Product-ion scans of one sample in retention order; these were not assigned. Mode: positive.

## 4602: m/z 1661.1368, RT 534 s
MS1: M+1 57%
strong (>30%): 184.0737
weak (<5%): 125.0002 185.0772

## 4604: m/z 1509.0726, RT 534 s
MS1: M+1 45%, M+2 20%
strong (>30%): 184.0736
medium (5-30%): 185.0771
weak (<5%): 125.0001

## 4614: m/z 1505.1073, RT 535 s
strong (>30%): 184.0736
weak (<5%): 125.0001

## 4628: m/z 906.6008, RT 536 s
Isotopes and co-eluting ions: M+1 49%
strong (>30%): 184.0735
medium (5-30%): 86.0970
weak (<5%): 124.9999

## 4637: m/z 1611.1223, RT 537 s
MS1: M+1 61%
strong (>30%): 184.0736
medium (5-30%): 185.0773
weak (<5%): 125.0001

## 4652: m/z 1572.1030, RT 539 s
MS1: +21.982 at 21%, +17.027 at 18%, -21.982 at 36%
strong (>30%): 184.0736
weak (<5%): 125.0001

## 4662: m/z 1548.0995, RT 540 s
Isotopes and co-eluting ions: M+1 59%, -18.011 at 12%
strong (>30%): 184.0736
weak (<5%): 125.0001 185.0770

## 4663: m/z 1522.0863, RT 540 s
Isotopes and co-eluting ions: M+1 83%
strong (>30%): 184.0736

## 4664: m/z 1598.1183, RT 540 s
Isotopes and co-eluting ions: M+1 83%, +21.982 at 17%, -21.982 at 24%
strong (>30%): 184.0737
weak (<5%): 125.0002

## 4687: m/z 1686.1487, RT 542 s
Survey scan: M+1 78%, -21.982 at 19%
strong (>30%): 184.0737
weak (<5%): 125.0002

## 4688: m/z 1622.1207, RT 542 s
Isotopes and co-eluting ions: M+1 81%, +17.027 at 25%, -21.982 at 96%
strong (>30%): 184.0737
weak (<5%): 125.0003

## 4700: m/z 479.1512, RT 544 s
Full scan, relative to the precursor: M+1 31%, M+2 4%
strong (>30%): 97.0112
medium (5-30%): 479.1516

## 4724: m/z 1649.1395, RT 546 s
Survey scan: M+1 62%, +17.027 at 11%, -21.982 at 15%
strong (>30%): 184.0736
weak (<5%): 125.0002 185.0772

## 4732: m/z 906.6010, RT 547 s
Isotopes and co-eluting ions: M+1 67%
strong (>30%): 184.0737
medium (5-30%): 86.0970
weak (<5%): 125.0005

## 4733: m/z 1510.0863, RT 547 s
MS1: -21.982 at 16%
strong (>30%): 184.0737

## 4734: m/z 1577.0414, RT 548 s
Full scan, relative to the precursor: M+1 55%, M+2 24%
strong (>30%): 184.0737 647.5046 648.5084
medium (5-30%): 109.1018 119.0860 133.1017 185.0775
weak (<5%): 117.0705 121.1016 131.0860 145.1016 147.1170 263.2382 337.2756

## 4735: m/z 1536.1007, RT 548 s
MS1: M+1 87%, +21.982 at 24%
strong (>30%): 184.0737
weak (<5%): 125.0001

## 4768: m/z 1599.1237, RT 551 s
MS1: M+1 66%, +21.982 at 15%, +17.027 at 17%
strong (>30%): 184.0736
medium (5-30%): 185.0772
weak (<5%): 125.0002

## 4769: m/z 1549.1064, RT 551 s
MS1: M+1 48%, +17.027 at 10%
strong (>30%): 184.0737
medium (5-30%): 185.0771
weak (<5%): 125.0002

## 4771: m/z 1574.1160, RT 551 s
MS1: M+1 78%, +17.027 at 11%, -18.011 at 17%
strong (>30%): 184.0737
weak (<5%): 125.0002 185.0774

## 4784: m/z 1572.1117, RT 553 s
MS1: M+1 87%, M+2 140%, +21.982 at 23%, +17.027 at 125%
strong (>30%): 184.0736
weak (<5%): 125.0001 185.0773

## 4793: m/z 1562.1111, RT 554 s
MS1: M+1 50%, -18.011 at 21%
strong (>30%): 184.0736
medium (5-30%): 185.0771
weak (<5%): 125.0001

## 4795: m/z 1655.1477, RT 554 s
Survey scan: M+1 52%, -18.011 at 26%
strong (>30%): 184.0737
medium (5-30%): 185.0773
weak (<5%): 125.0002

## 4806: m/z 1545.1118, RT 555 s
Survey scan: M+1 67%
strong (>30%): 184.0737
medium (5-30%): 185.0774
weak (<5%): 125.0003

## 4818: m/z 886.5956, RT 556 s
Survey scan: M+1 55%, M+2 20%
strong (>30%): 184.0736
medium (5-30%): 86.0970

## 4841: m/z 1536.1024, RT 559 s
strong (>30%): 184.0736
weak (<5%): 125.0002 780.5530

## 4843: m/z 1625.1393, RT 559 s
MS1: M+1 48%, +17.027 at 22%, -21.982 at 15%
strong (>30%): 184.0736
medium (5-30%): 185.0771
weak (<5%): 125.0002

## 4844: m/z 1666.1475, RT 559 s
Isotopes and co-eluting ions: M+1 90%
strong (>30%): 184.0737
weak (<5%): 125.0003

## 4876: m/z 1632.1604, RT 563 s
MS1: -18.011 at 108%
strong (>30%): 184.0737
weak (<5%): 125.0003 782.5704 850.5980

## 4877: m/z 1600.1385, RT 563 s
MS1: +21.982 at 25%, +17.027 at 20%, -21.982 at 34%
strong (>30%): 184.0737
weak (<5%): 125.0002

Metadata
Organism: Danio rerio
Instrument: Thermo Q Exactive HF-X Orbitrap
Method: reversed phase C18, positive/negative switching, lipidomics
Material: muscle
Genotype: tango2 mutant
Time: 4 weeks
Sample: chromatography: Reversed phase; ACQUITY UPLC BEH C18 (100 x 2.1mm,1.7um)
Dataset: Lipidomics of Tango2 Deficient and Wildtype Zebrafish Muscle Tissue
